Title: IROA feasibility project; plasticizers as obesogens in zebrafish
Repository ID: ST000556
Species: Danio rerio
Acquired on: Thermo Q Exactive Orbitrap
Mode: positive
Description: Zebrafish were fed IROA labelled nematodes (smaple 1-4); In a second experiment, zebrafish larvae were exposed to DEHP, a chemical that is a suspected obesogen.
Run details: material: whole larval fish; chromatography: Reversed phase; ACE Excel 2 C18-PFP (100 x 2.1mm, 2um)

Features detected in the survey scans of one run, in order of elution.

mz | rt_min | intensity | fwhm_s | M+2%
152.947 | 10.18 | 5.5e4 | 50 | -
213.146 | 10.19 | 3.2e5 | 3 | -
191.164 | 10.19 | 2.5e5 | 3 | -
381.187 | 10.19 | 6.2e4 | 4 | -
353.193 | 10.20 | 4.8e4 | 3 | -
90.507 | 10.20 | 5.9e4 | 3 | -
218.984 | 10.21 | 4.4e4 | 47 | -
92.522 | 10.21 | 3.5e5 | 83 | -
83.517 | 10.21 | 8.2e4 | 2 | -
89.507 | 10.22 | 1.6e5 | 2 | -
82.022 | 10.23 | 1.9e5 | 15 | -
102.007 | 10.23 | 1.0e5 | 5 | -
171.138 | 10.24 | 5.2e4 | 3 | -
90.550 | 10.24 | 5.0e4 | 2 | -
77.999 | 10.24 | 4.4e4 | 46 | -
369.189 | 10.24 | 8.5e4 | 3 | -
112.018 | 10.25 | 3.1e5 | 387 | -
109.042 | 10.25 | 6.2e4 | 51 | -
349.257 | 10.25 | 4.8e4 | 2 | -
102.061 | 10.26 | 1.1e5 | 24 | -
103.037 | 10.26 | 8.0e4 | 84 | -
313.162 | 10.26 | 6.3e4 | 7 | -
337.161 | 10.26 | 6.0e4 | 3 | -
216.195 | 10.27 | 4.5e4 | 2 | -
102.062 | 10.28 | 9.4e4 | 2 | -
90.506 | 10.28 | 6.9e4 | 4 | -
156.042 | 10.29 | 1.6e5 | 83 | -
90.550 | 10.29 | 6.1e4 | 2 | -
89.507 | 10.29 | 1.6e5 | 5 | -
90.507 | 10.29 | 6.4e4 | 5 | -
397.183 | 10.30 | 5.4e4 | 6 | -
221.092 | 10.30 | 7.0e4 | 2 | -
102.007 | 10.31 | 9.7e4 | 5 | -
90.977 | 10.32 | 7.6e4 | 80 | -
165.091 | 10.33 | 5.5e4 | 6 | -
90.548 | 10.33 | 7.8e4 | 21 | -
83.517 | 10.33 | 6.9e4 | 5 | -
119.086 | 10.34 | 8.5e4 | 5 | -
147.080 | 10.35 | 4.5e4 | 4 | -
89.507 | 10.35 | 1.6e5 | 3 | -
500.379 | 10.35 | 1.1e5 | 5 | -
104.532 | 10.35 | 4.8e4 | 64 | -
237.147 | 10.36 | 4.3e4 | 4 | -
227.128 | 10.36 | 6.0e4 | 3 | -
73.532 | 10.36 | 7.6e4 | 5 | -
99.014 | 10.36 | 5.6e4 | 24 | -
95.044 | 10.37 | 1.2e5 | 85 | -
82.019 | 10.37 | 4.2e4 | 12 | -
353.155 | 10.37 | 4.2e4 | 4 | -
90.507 | 10.38 | 6.2e4 | 4 | -
277.128 | 10.39 | 7.2e4 | 2 | -
381.188 | 10.39 | 8.9e4 | 4 | -
83.517 | 10.40 | 7.7e4 | 4 | -
427.264 | 10.40 | 7.3e4 | 2 | -
342.137 | 10.40 | 5.3e4 | 2 | -
317.150 | 10.40 | 4.9e4 | 2 | -
261.087 | 10.40 | 4.4e4 | 2 | -
89.507 | 10.40 | 1.6e5 | 2 | -
387.274 | 10.40 | 8.5e4 | 2 | -
291.217 | 10.41 | 1.6e5 | 4 | -
313.199 | 10.41 | 1.1e5 | 5 | -
308.243 | 10.41 | 7.9e4 | 4 | -
73.532 | 10.41 | 7.1e4 | 4 | -
311.145 | 10.42 | 1.6e5 | 3 | -
186.019 | 10.42 | 6.6e4 | 83 | -
90.507 | 10.43 | 5.5e4 | 2 | -
82.022 | 10.44 | 1.9e5 | 7 | -
89.507 | 10.45 | 1.6e5 | 3 | -
217.143 | 10.46 | 1.8e5 | 2 | -
199.133 | 10.46 | 1.3e5 | 2 | -
169.075 | 10.46 | 9.6e4 | 2 | -
369.189 | 10.46 | 1.5e5 | 3 | -
83.517 | 10.46 | 6.8e4 | 3 | -
237.109 | 10.46 | 5.2e4 | 3 | -
123.080 | 10.47 | 1.4e5 | 6 | -
181.122 | 10.47 | 6.1e4 | 4 | -
73.532 | 10.47 | 7.1e4 | 2 | -
427.264 | 10.48 | 3.0e5 | 3 | 6
405.285 | 10.48 | 1.9e5 | 2 | -
387.274 | 10.49 | 1.1e5 | 5 | -
242.632 | 10.49 | 8.0e4 | 2 | -
222.119 | 10.49 | 6.6e4 | 2 | -
73.532 | 10.50 | 5.7e4 | 1 | -
229.143 | 10.50 | 5.0e4 | 3 | -
173.117 | 10.50 | 5.2e4 | 3 | -
155.106 | 10.51 | 2.7e5 | 3 | -
89.507 | 10.51 | 1.6e5 | 2 | -
83.517 | 10.51 | 7.0e4 | 2 | -
147.062 | 10.51 | 5.7e4 | 3 | -
102.062 | 10.51 | 8.7e4 | 4 | -
90.550 | 10.51 | 6.1e4 | 7 | -
83.517 | 10.53 | 8.0e4 | 4 | -
385.183 | 10.54 | 5.7e4 | 3 | -
369.189 | 10.55 | 1.2e5 | 5 | -
89.507 | 10.57 | 1.6e5 | 1 | -
119.086 | 10.57 | 7.5e4 | 5 | -
73.532 | 10.57 | 6.7e4 | 2 | -
88.023 | 10.58 | 1.9e5 | 7 | -
182.599 | 10.58 | 1.0e5 | 2 | -
162.086 | 10.58 | 4.8e4 | 3 | -
89.507 | 10.58 | 1.6e5 | 5 | -
289.247 | 10.58 | 5.4e4 | 2 | -
183.101 | 10.58 | 5.0e4 | 8 | -
82.022 | 10.59 | 1.7e5 | 6 | -
121.065 | 10.59 | 4.9e4 | 16 | -
83.037 | 10.59 | 4.7e4 | 52 | -
83.517 | 10.60 | 7.2e4 | 3 | -
242.632 | 10.60 | 6.3e4 | 2 | -
387.274 | 10.61 | 1.5e5 | 3 | -
405.284 | 10.61 | 1.1e5 | 2 | -
318.190 | 10.61 | 8.6e4 | 3 | -
90.507 | 10.61 | 6.9e4 | 9 | -
222.118 | 10.61 | 6.8e4 | 2 | -
230.174 | 10.61 | 6.0e4 | 3 | -
301.163 | 10.61 | 5.4e4 | 4 | -
422.311 | 10.61 | 4.9e4 | 2 | -
323.145 | 10.61 | 2.4e5 | 4 | -
235.130 | 10.61 | 7.3e4 | 3 | -
139.111 | 10.62 | 6.0e4 | 16 | -
195.137 | 10.62 | 4.8e4 | 6 | -
90.503 | 10.62 | 6.7e4 | 3 | -
213.148 | 10.62 | 6.7e4 | 4 | -
339.120 | 10.62 | 4.6e4 | 4 | -
94.546 | 10.63 | 1.0e5 | 84 | -
102.062 | 10.63 | 8.6e4 | 2 | -
73.532 | 10.64 | 6.7e4 | 5 | -
249.146 | 10.64 | 4.7e4 | 3 | -
209.154 | 10.65 | 9.6e4 | 3 | -
102.007 | 10.65 | 9.5e4 | 4 | -
83.517 | 10.65 | 8.6e4 | 13 | -
153.091 | 10.65 | 5.4e4 | 6 | -
82.022 | 10.65 | 1.8e5 | 5 | -
103.031 | 10.66 | 1.4e5 | 84 | -
131.533 | 10.66 | 6.1e4 | 2 | -
102.061 | 10.67 | 1.1e5 | 19 | -
601.187 | 10.67 | 5.4e4 | 2 | -
155.143 | 10.67 | 5.2e4 | 11 | -
88.076 | 10.68 | 2.1e5 | 308 | -
90.507 | 10.68 | 6.1e4 | 3 | -
237.086 | 10.69 | 9.6e4 | 2 | -
89.507 | 10.69 | 1.6e5 | 5 | -
214.180 | 10.69 | 4.6e4 | 11 | -
215.127 | 10.69 | 4.3e4 | 4 | -
88.023 | 10.69 | 1.6e5 | 6 | -
181.122 | 10.70 | 4.6e4 | 6 | -
149.059 | 10.70 | 1.1e5 | 3 | -
73.532 | 10.70 | 7.5e4 | 2 | -
90.506 | 10.72 | 6.4e4 | 2 | -
199.180 | 10.72 | 5.0e4 | 3 | -
381.188 | 10.73 | 5.8e4 | 4 | -
79.018 | 10.73 | 3.5e5 | 12 | -
327.141 | 10.73 | 7.7e4 | 2 | -
245.165 | 10.73 | 5.2e4 | 3 | -
236.161 | 10.74 | 4.3e4 | 12 | -
102.006 | 10.74 | 9.6e4 | 4 | -
73.532 | 10.74 | 8.1e4 | 9 | -
558.418 | 10.75 | 9.5e4 | 5 | -
201.148 | 10.76 | 6.0e4 | 2 | -
90.503 | 10.76 | 7.1e4 | 4 | -
193.974 | 10.77 | 5.4e4 | 50 | -
102.062 | 10.78 | 8.0e4 | 2 | -
227.164 | 10.78 | 6.2e4 | 3 | -
99.014 | 10.78 | 5.0e4 | 8 | -
311.146 | 10.79 | 9.3e4 | 3 | -
102.008 | 10.79 | 6.5e4 | 2 | -
151.112 | 10.79 | 5.5e4 | 4 | -
89.507 | 10.81 | 1.5e5 | 5 | -
327.141 | 10.81 | 2.2e5 | 3 | -
102.061 | 10.81 | 1.0e5 | 7 | -
90.549 | 10.81 | 7.1e4 | 9 | -
90.507 | 10.81 | 6.4e4 | 4 | -
339.140 | 10.83 | 1.2e5 | 7 | -
90.503 | 10.83 | 6.5e4 | 5 | -
365.192 | 10.83 | 5.1e4 | 7 | -
243.158 | 10.83 | 4.9e4 | 6 | -
89.507 | 10.83 | 1.5e5 | 1 | -
90.507 | 10.84 | 5.3e4 | 1 | -
263.162 | 10.84 | 4.2e4 | 14 | -
83.517 | 10.87 | 6.9e4 | 2 | -
73.532 | 10.87 | 5.5e4 | 3 | -
90.507 | 10.87 | 6.8e4 | 2 | -
89.507 | 10.88 | 1.6e5 | 9 | -
427.264 | 10.88 | 5.2e4 | 1 | -
223.169 | 10.88 | 4.8e4 | 16 | -
131.084 | 10.88 | 8.7e4 | 2 | -
97.076 | 10.88 | 7.2e4 | 390 | -
134.540 | 10.88 | 6.3e4 | 3 | -
118.566 | 10.88 | 4.6e4 | 3 | -
317.148 | 10.89 | 2.4e5 | 2 | 7
136.062 | 10.89 | 2.3e5 | 2 | -
276.118 | 10.89 | 2.2e5 | 2 | -
255.065 | 10.89 | 1.8e5 | 3 | -
157.555 | 10.89 | 1.3e5 | 2 | -
261.087 | 10.89 | 1.3e5 | 2 | -
147.570 | 10.89 | 1.2e5 | 3 | -
193.583 | 10.89 | 9.4e4 | 2 | -
501.245 | 10.89 | 7.4e4 | 2 | -
529.248 | 10.89 | 6.9e4 | 2 | -
133.099 | 10.89 | 4.7e4 | 2 | -
198.073 | 10.89 | 4.5e4 | 2 | -
127.123 | 10.89 | 4.4e4 | 2 | -
128.551 | 10.89 | 4.3e4 | 2 | -
169.063 | 10.89 | 3.1e5 | 3 | -
507.266 | 10.89 | 2.8e5 | 2 | 9
115.047 | 10.89 | 2.7e5 | 2 | -
148.549 | 10.89 | 2.6e5 | 3 | -
199.108 | 10.89 | 2.4e5 | 2 | -
215.578 | 10.89 | 2.4e5 | 2 | -
311.127 | 10.89 | 2.0e5 | 3 | -
106.041 | 10.89 | 1.5e5 | 3 | -
352.154 | 10.89 | 1.1e5 | 3 | -
171.589 | 10.89 | 1.1e5 | 2 | -
296.091 | 10.89 | 1.0e5 | 2 | -
334.185 | 10.89 | 9.9e4 | 2 | -
127.571 | 10.89 | 9.1e4 | 3 | -
187.126 | 10.89 | 8.0e4 | 483 | -
277.211 | 10.89 | 6.4e4 | 2 | -
329.137 | 10.89 | 4.7e4 | 3 | -
127.056 | 10.89 | 2.1e5 | 3 | -
82.022 | 10.89 | 1.6e5 | 4 | -
79.018 | 10.90 | 3.4e5 | 32 | -
88.023 | 10.90 | 1.9e5 | 16 | -
185.153 | 10.90 | 6.7e4 | 3 | -
467.093 | 10.90 | 7.4e4 | 2 | -
83.517 | 10.90 | 6.6e4 | 4 | -
123.040 | 10.90 | 4.4e4 | 82 | -
102.061 | 10.91 | 9.1e4 | 13 | -
369.189 | 10.91 | 1.2e5 | 3 | -
178.112 | 10.91 | 6.2e4 | 49 | -
90.506 | 10.91 | 6.6e4 | 2 | -
73.532 | 10.92 | 5.1e4 | 1 | -
171.138 | 10.92 | 4.3e4 | 6 | -
102.063 | 10.93 | 6.9e4 | 3 | -
163.075 | 10.93 | 6.4e4 | 3 | -
261.109 | 10.94 | 1.6e5 | 3 | -
239.127 | 10.94 | 5.1e4 | 3 | -
83.517 | 10.94 | 6.6e4 | 2 | -
73.532 | 10.94 | 5.5e4 | 1 | -
82.022 | 10.96 | 1.6e5 | 6 | -
163.111 | 10.96 | 7.9e4 | 3 | -
73.532 | 10.96 | 5.6e4 | 1 | -
268.225 | 10.96 | 2.4e5 | 2 | -
348.275 | 10.96 | 5.6e4 | 2 | -
205.614 | 10.97 | 3.2e5 | 2 | -
353.228 | 10.97 | 3.1e5 | 2 | -
313.236 | 10.97 | 2.7e5 | 2 | -
226.127 | 10.97 | 2.0e5 | 2 | -
98.984 | 10.97 | 1.0e5 | 138 | -
90.550 | 10.97 | 5.5e4 | 2 | -
185.153 | 10.97 | 7.2e4 | 3 | -
207.136 | 10.97 | 5.5e4 | 3 | -
99.014 | 10.97 | 5.0e4 | 23 | -
82.537 | 10.98 | 3.2e5 | 81 | -
143.106 | 10.98 | 5.7e4 | 5 | -
309.167 | 10.99 | 4.2e4 | 9 | -
366.283 | 10.99 | 1.1e5 | 5 | -
385.183 | 10.99 | 1.0e5 | 6 | -
349.257 | 10.99 | 5.3e4 | 5 | -
202.216 | 11.00 | 3.3e5 | 2 | -
89.507 | 11.00 | 1.4e5 | 1 | -
371.239 | 11.00 | 6.5e4 | 5 | -
166.112 | 11.00 | 5.4e4 | 5 | -
231.158 | 11.01 | 1.4e5 | 2 | -
213.148 | 11.01 | 8.2e4 | 3 | -
176.083 | 11.01 | 5.5e4 | 2 | -
331.191 | 11.01 | 4.4e4 | 2 | -
253.104 | 11.01 | 4.3e4 | 3 | -
102.007 | 11.01 | 9.1e4 | 12 | -
327.141 | 11.02 | 2.3e5 | 3 | -
387.274 | 11.02 | 6.2e4 | 4 | -
83.517 | 11.02 | 6.0e4 | 3 | -
89.507 | 11.03 | 1.6e5 | 3 | -
90.505 | 11.03 | 5.7e4 | 7 | -
73.532 | 11.03 | 5.5e4 | 1 | -
83.517 | 11.04 | 5.7e4 | 3 | -
369.188 | 11.04 | 5.7e4 | 3 | -
149.023 | 11.05 | 7.2e4 | 7 | -
261.109 | 11.06 | 3.1e5 | 3 | -
239.127 | 11.06 | 1.1e5 | 3 | -
163.075 | 11.06 | 5.8e4 | 4 | -
341.157 | 11.06 | 5.0e4 | 3 | -
73.532 | 11.06 | 6.2e4 | 6 | -
89.507 | 11.07 | 1.3e5 | 1 | -
163.038 | 11.07 | 6.9e4 | 3 | -
165.113 | 11.07 | 5.6e4 | 86 | -
222.119 | 11.08 | 8.0e4 | 4 | -
343.114 | 11.08 | 4.7e4 | 4 | -
406.286 | 11.08 | 4.5e4 | 4 | -
313.236 | 11.08 | 3.4e5 | 2 | -
353.228 | 11.08 | 3.3e5 | 2 | -
295.227 | 11.08 | 2.7e5 | 2 | -
226.127 | 11.08 | 1.7e5 | 2 | -
385.183 | 11.08 | 1.6e5 | 3 | -
322.186 | 11.08 | 7.1e4 | 2 | -
348.274 | 11.08 | 5.6e4 | 2 | -
350.216 | 11.08 | 4.8e4 | 2 | -
284.961 | 11.09 | 6.2e4 | 3 | -
286.958 | 11.09 | 6.1e4 | 2 | -
405.285 | 11.10 | 1.9e5 | 4 | -
192.138 | 11.11 | 1.3e5 | 2 | -
387.274 | 11.11 | 6.5e4 | 4 | -
343.187 | 11.11 | 4.2e4 | 2 | -
195.174 | 11.11 | 2.8e5 | 2 | -
235.166 | 11.11 | 2.3e5 | 2 | -
177.164 | 11.11 | 1.6e5 | 2 | -
90.503 | 11.11 | 5.5e4 | 6 | -
193.974 | 11.12 | 5.0e4 | 31 | -
616.460 | 11.12 | 8.2e4 | 4 | -
199.169 | 11.12 | 7.7e4 | 2 | -
213.185 | 11.12 | 4.5e4 | 2 | -
89.507 | 11.12 | 1.3e5 | 3 | -
151.148 | 11.13 | 9.4e4 | 3 | -
293.171 | 11.13 | 8.6e4 | 5 | -
237.145 | 11.13 | 6.8e4 | 2 | -
181.086 | 11.13 | 5.9e4 | 4 | -
271.191 | 11.13 | 4.6e4 | 5 | -
82.022 | 11.13 | 1.6e5 | 8 | -
169.159 | 11.13 | 7.5e4 | 3 | -
215.164 | 11.13 | 7.2e4 | 3 | -
83.517 | 11.13 | 6.2e4 | 5 | -
197.153 | 11.14 | 5.0e4 | 3 | -
194.118 | 11.14 | 5.7e4 | 83 | -
253.081 | 11.16 | 7.4e4 | 2 | -
209.092 | 11.16 | 5.1e4 | 2 | -
311.146 | 11.16 | 8.1e4 | 3 | -
169.533 | 11.16 | 8.6e4 | 2 | -
181.041 | 11.17 | 2.0e5 | 3 | -
89.507 | 11.17 | 1.5e5 | 4 | -
160.527 | 11.17 | 7.4e4 | 2 | -
224.063 | 11.17 | 6.4e4 | 2 | -
90.507 | 11.17 | 5.3e4 | 5 | -
171.138 | 11.18 | 8.4e4 | 4 | -
312.141 | 11.18 | 7.5e4 | 2 | -
160.034 | 11.18 | 4.6e4 | 2 | -
178.035 | 11.19 | 1.1e5 | 2 | -
83.517 | 11.19 | 5.7e4 | 2 | -
149.521 | 11.19 | 5.5e4 | 2 | -
172.169 | 11.19 | 3.2e5 | 3 | -
90.505 | 11.19 | 5.9e4 | 9 | -
179.070 | 11.19 | 5.2e4 | 2 | -
318.130 | 11.20 | 2.5e5 | 2 | -
157.122 | 11.20 | 5.5e4 | 9 | -
293.171 | 11.20 | 1.2e5 | 2 | -
369.189 | 11.20 | 1.0e5 | 2 | -
341.158 | 11.20 | 6.9e4 | 3 | -
271.190 | 11.20 | 4.7e4 | 3 | -
73.532 | 11.21 | 6.0e4 | 4 | -
83.517 | 11.22 | 6.0e4 | 2 | -
301.200 | 11.22 | 5.3e4 | 3 | -
102.061 | 11.23 | 9.2e4 | 6 | -
89.507 | 11.23 | 1.3e5 | 6 | -
155.106 | 11.23 | 1.3e5 | 4 | -
90.507 | 11.23 | 6.3e4 | 3 | -
90.548 | 11.23 | 5.9e4 | 6 | -
73.532 | 11.24 | 6.1e4 | 2 | -
90.528 | 11.24 | 9.3e4 | 3 | -
102.007 | 11.25 | 8.6e4 | 4 | -
73.532 | 11.27 | 6.3e4 | 5 | -
215.163 | 11.27 | 3.1e5 | 3 | -
237.145 | 11.27 | 3.1e5 | 3 | -
197.153 | 11.27 | 1.5e5 | 3 | -
168.086 | 11.27 | 7.7e4 | 3 | -
82.022 | 11.28 | 1.7e5 | 11 | -
178.035 | 11.30 | 9.3e4 | 2 | -
244.226 | 11.30 | 4.5e4 | 2 | -
312.141 | 11.31 | 6.2e4 | 2 | -
90.507 | 11.31 | 5.4e4 | 4 | -
201.112 | 11.31 | 5.6e4 | 4 | -
149.521 | 11.31 | 4.8e4 | 2 | -
102.006 | 11.32 | 8.5e4 | 8 | -
268.187 | 11.32 | 6.4e4 | 11 | -
73.532 | 11.35 | 5.4e4 | 2 | -
149.023 | 11.36 | 1.6e5 | 3 | -
223.096 | 11.36 | 1.3e5 | 2 | -
281.172 | 11.36 | 6.2e4 | 5 | -
169.122 | 11.36 | 8.3e4 | 3 | -
90.507 | 11.36 | 5.9e4 | 3 | -
89.507 | 11.37 | 1.3e5 | 5 | -
90.977 | 11.37 | 6.5e4 | 4 | -
83.517 | 11.37 | 6.2e4 | 8 | -
356.279 | 11.37 | 5.3e4 | 2 | -
166.097 | 11.38 | 2.1e5 | 113 | -
266.152 | 11.38 | 8.1e4 | 11 | -
82.022 | 11.39 | 1.5e5 | 6 | -
90.507 | 11.40 | 6.9e4 | 3 | -
109.076 | 11.40 | 4.8e4 | 65 | -
369.189 | 11.41 | 7.1e4 | 2 | -
331.248 | 11.41 | 6.6e4 | 3 | -
215.163 | 11.41 | 5.7e4 | 3 | -
163.093 | 11.41 | 5.0e4 | 2 | -
205.179 | 11.41 | 8.4e4 | 2 | -
273.252 | 11.41 | 7.5e4 | 1 | -
88.023 | 11.41 | 1.5e5 | 26 | -
345.112 | 11.42 | 1.5e5 | 3 | -
89.507 | 11.42 | 1.4e5 | 5 | -
185.152 | 11.42 | 4.4e4 | 2 | -
225.195 | 11.42 | 2.4e5 | 2 | -
144.048 | 11.42 | 1.7e5 | 3 | -
147.025 | 11.42 | 8.0e4 | 3 | -
353.229 | 11.42 | 6.3e4 | 1 | -
